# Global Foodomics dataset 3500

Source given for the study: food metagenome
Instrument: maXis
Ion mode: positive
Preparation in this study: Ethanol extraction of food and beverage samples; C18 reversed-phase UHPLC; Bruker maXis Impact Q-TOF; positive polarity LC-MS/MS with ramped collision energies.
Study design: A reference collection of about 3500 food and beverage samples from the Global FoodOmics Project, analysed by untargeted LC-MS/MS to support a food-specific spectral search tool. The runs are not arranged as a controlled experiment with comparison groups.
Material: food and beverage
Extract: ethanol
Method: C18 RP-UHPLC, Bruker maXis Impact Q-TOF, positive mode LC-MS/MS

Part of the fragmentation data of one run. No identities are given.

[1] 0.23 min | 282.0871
119.0195 149
127.0376 212
131.0202 139
138.0339 215
143.0188 659
147.0382 171
153.0400 150
155.0190 470
161.0294 859
162.0418 139
167.0187 156
173.0295 999
174.0327 214
175.0288 143
183.0503 235
185.0293 510
186.0318 135
191.0406 132
192.0556 310
203.0397 423
221.0506 272
245.0506 139

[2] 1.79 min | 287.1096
119.0479 90
123.0439 590
139.0387 999
143.0483 59
147.0435 262
151.0412 54
153.0577 47
161.0599 95
165.0562 77
177.0559 41
179.0708 64
189.0539 64
207.0650 60

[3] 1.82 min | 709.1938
163.0394 999
164.0426 115
325.0682 46
365.1204 106
622.0267 129

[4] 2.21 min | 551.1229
135.0445 74
145.0291 53
163.0391 999
164.0425 120
273.0276 56
393.0506 65
405.0702 49
411.0591 139
429.0711 155
430.0760 56

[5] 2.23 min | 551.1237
135.0437 47
145.0293 59
163.0392 999
164.0426 105
273.0290 75
393.0525 51
405.0714 42
411.0613 142
429.0702 208
447.0817 48

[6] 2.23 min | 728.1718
163.0391 366
355.1028 53
374.0763 53
377.0847 999
378.0885 132

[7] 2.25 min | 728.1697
163.0389 346
355.1019 52
377.0845 999
378.0884 138

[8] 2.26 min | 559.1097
145.0298 79
163.0389 999
164.0410 82
377.0842 111
378.9877 87
409.0216 178
427.0208 41

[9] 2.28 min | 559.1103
135.0448 96
145.0293 81
147.0421 64
163.0388 999
164.0416 152
330.9904 45
372.9984 46
377.0834 249
378.9912 54
391.0138 66
409.0231 256
410.0276 54
411.0247 54

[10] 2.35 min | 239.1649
89.0402 143
117.0357 143
124.9911 110
135.0447 487
136.0439 55
143.0021 135
145.0293 199
151.0043 48
152.9836 45
161.0110 146
163.0380 999
164.0421 126
165.0431 42
169.0163 72
179.0234 73
185.0129 93
187.0318 61
189.0074 66
203.0224 133
205.0380 48
213.0029 74
231.0186 156

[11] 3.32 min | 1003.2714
331.0813 999
332.0848 172
493.1339 743
494.1375 189

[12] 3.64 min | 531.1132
331.0816 999
332.0869 82
399.0719 793
400.0739 192
